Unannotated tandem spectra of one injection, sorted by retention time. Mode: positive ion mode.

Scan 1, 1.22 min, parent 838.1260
# mass/charge,RA (%)
622.0349,100
217.0979,52
144.0829,40
623.0349,20
218.0995,12
621.9142,7
621.8230,5
217.0449,4
144.0460,4
540.0161,4
621.7907,3
643.9658,3
145.0640,3
622.9359,3

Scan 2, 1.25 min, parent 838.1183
# mass/charge,RA (%)
622.0270,100
217.0988,38
144.0835,27
623.0228,12
145.0771,4
218.1034,4
624.0580,3
145.0938,3
621.7974,3
218.0780,3
644.0082,3
540.0235,2
624.0222,2
391.0800,2

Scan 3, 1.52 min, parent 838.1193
# mass/charge,RA (%)
622.0312,100
144.0814,36
217.0981,34
623.0355,10
218.0963,3
621.8561,3
624.0339,2
541.0071,2
540.0278,2
622.9401,2
643.9858,1
145.0864,1
539.9564,1
558.0106,1

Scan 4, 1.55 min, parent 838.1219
# mass/charge,RA (%)
622.0295,100
217.0977,34
144.0826,32
623.0366,15
218.0996,5
145.0811,4
540.0063,4
624.0389,3
217.0513,2
622.9478,2
188.0765,1
644.0093,1
171.0963,1
477.9774,1

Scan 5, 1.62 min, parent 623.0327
# mass/charge,RA (%)
540.0064,100
623.0306,88
477.9886,39
558.0179,39
475.9937,22
393.9685,20
455.9839,17
415.9688,15
413.9756,15
331.9539,14
351.9596,12
541.0114,11
289.9417,7
457.9796,7

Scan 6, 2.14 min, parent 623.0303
# mass/charge,RA (%)
540.0057,100
623.0314,93
477.9867,40
558.0176,37
393.9722,32
475.9934,26
455.9864,25
413.9734,20
415.9699,18
331.9527,13
541.0016,11
457.9861,9
351.9590,9
289.9455,7

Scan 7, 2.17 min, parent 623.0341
# mass/charge,RA (%)
540.0064,100
623.0334,90
477.9877,40
558.0174,35
393.9712,26
475.9916,26
455.9865,19
413.9793,16
415.9712,14
331.9574,13
541.0080,11
289.9443,10
351.9605,9
457.9825,8

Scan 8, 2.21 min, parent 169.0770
# mass/charge,RA (%)
169.0780,100
115.0575,32

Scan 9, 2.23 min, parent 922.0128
# mass/charge,RA (%)
922.0079,100
789.9819,4
550.5784,3

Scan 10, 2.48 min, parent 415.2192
# mass/charge,RA (%)
159.0787,100
116.0751,41
187.0642,38
141.0683,24
188.0800,8
143.1276,7
216.0931,7
229.1401,7
160.0399,6
116.0422,6
115.0593,6
186.1238,5
159.1348,5
117.0768,5

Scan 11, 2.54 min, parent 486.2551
# mass/charge,RA (%)
215.1389,100
173.0570,15
216.1502,11
127.0533,9
301.0778,9
216.1297,8
270.1082,7
213.1177,6
314.1201,6
169.1309,6
243.1367,6
467.1752,5
215.2032,5
423.0266,5

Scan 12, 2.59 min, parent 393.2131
# mass/charge,RA (%)
120.0834,100
136.0759,66
223.1075,23
116.0721,22
249.1592,21
143.1177,21
137.0768,16
121.0831,12
103.0548,10
171.1175,6
186.1213,5
219.1405,5
169.0624,5
252.1788,5

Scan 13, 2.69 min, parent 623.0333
# mass/charge,RA (%)
540.0051,100
623.0331,85
477.9893,37
558.0175,32
475.9904,25
393.9684,24
455.9848,23
331.9494,17
413.9743,17
415.9698,16
541.0060,11
457.9838,8
395.9630,7
289.9437,7

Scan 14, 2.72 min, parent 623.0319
# mass/charge,RA (%)
540.0049,100
623.0326,81
477.9900,41
558.0167,31
475.9966,25
393.9694,25
455.9873,20
415.9713,16
413.9779,13
541.0087,12
331.9511,10
351.9597,9
289.9459,8
457.9830,7

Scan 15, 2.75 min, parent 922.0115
# mass/charge,RA (%)
922.0101,100
301.0690,21
301.0254,7
303.0660,5
789.9759,4
215.0478,4
471.2107,4
360.1170,4
474.1183,3
311.1768,3
696.3603,3
432.2146,3
569.2154,3
677.9472,3

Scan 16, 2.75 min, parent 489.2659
# mass/charge,RA (%)
213.1246,100
214.1285,17
136.0752,13
116.0713,10
215.1295,6
245.0808,6
201.1227,5
187.1434,5
219.0676,5
277.1588,4
128.0738,4
120.0846,4
261.1576,4
370.1058,4

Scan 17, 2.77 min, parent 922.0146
# mass/charge,RA (%)
922.0116,100
301.0722,34
302.0710,5
103.0380,4
301.0181,3
208.0146,3
636.2874,3
536.1694,3
183.0788,3
138.0534,3
538.0403,3
568.2671,3

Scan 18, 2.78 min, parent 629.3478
# mass/charge,RA (%)
217.1167,100
199.1823,34
227.1809,22
199.1171,17
300.1507,15
185.0954,14
332.1501,9
313.1808,9
200.0992,9
217.0542,9
213.1189,8
413.2343,7
218.1051,7
107.9926,7

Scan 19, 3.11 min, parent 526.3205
# mass/charge,RA (%)
183.1501,100
211.1438,56
173.1301,29
237.1236,24
116.0729,21
326.2064,15
201.1220,14
229.1481,11
184.1518,9
265.1162,8
120.0856,8
237.0934,8
327.1993,5
212.1411,5

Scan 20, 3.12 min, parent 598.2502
# mass/charge,RA (%)
120.0830,100
320.1203,64
136.0786,60
279.1296,25
292.1252,23
116.0749,23
121.0891,22
321.1270,16
293.1342,15
483.1643,14
137.0906,12
275.1031,11
455.1876,11
173.0574,10

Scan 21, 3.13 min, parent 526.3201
# mass/charge,RA (%)
183.1494,100
211.1447,63
173.1304,29
116.0735,22
237.1257,12
229.1546,12
201.1261,11
184.1522,10
326.2057,10
212.1433,8
298.1745,7
263.1404,6
116.0522,4
265.1112,4

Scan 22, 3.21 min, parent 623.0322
# mass/charge,RA (%)
540.0053,100
623.0292,89
477.9861,39
558.0164,32
393.9657,22
475.9929,21
455.9872,19
541.0071,14
415.9669,14
413.9785,14
331.9529,12
457.9812,11
351.9601,11
289.9445,9

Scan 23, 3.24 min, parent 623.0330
# mass/charge,RA (%)
540.0041,100
623.0306,88
477.9897,44
558.0167,35
393.9709,25
475.9961,24
455.9844,22
415.9716,17
413.9743,16
541.0103,14
331.9512,13
351.9628,10
289.9455,7
329.9608,7

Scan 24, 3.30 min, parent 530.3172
# mass/charge,RA (%)
199.1804,100
247.1300,40
227.1753,39
201.1264,23
286.1387,19
132.1058,18
304.1515,17
173.0617,14
200.1857,13
399.2207,13
258.1385,9
145.0519,9
284.1909,8
427.2115,7

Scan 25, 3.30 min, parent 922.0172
# mass/charge,RA (%)
922.0152,100
204.0869,6
565.9779,5
301.0717,5
467.1270,4
235.0931,4
642.0939,4
507.1817,4
446.1419,3
563.1217,3

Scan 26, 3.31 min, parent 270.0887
# mass/charge,RA (%)
185.0717,100
213.0669,17
186.0726,10
167.0616,9
250.1647,4
195.0526,4
158.1210,3
260.0958,2
140.0529,2
177.1013,2
215.0754,2
189.0008,2
214.0706,2
136.0833,2

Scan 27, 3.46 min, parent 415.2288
# mass/charge,RA (%)
144.0821,100
171.0897,72
182.0619,39
127.0872,22
270.1586,15
227.1366,14
145.0843,13
253.1333,10
154.0637,8
170.0593,7
156.0855,7
144.0329,6
199.1435,6
263.0784,6

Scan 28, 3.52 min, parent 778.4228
# mass/charge,RA (%)
403.1956,100
284.1399,52
256.1458,30
213.1588,27
306.1460,23
185.1640,22
404.2001,21
566.2662,20
261.1222,15
289.1164,14
385.1905,13
136.0783,13
159.0935,12
567.2597,9

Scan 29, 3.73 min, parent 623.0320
# mass/charge,RA (%)
623.0306,100
540.0063,96
477.9881,36
558.0157,32
393.9695,25
475.9947,21
455.9858,21
415.9741,18
541.0103,15
413.9755,15
331.9536,14
351.9625,9
289.9468,7
457.9883,7

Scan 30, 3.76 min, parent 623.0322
# mass/charge,RA (%)
540.0059,100
623.0302,100
477.9890,42
558.0193,36
475.9963,26
393.9677,24
455.9872,23
331.9521,16
415.9693,14
413.9756,14
541.0093,11
351.9594,9
287.9490,8
289.9438,7

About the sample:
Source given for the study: animalia
Instrument: maXis
Preparation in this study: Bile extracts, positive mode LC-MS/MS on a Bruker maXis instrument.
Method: positive mode LC-MS/MS, maXis
Material: bile
Data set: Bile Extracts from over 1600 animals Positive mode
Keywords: Bile Acids, Animals, Bile Salts
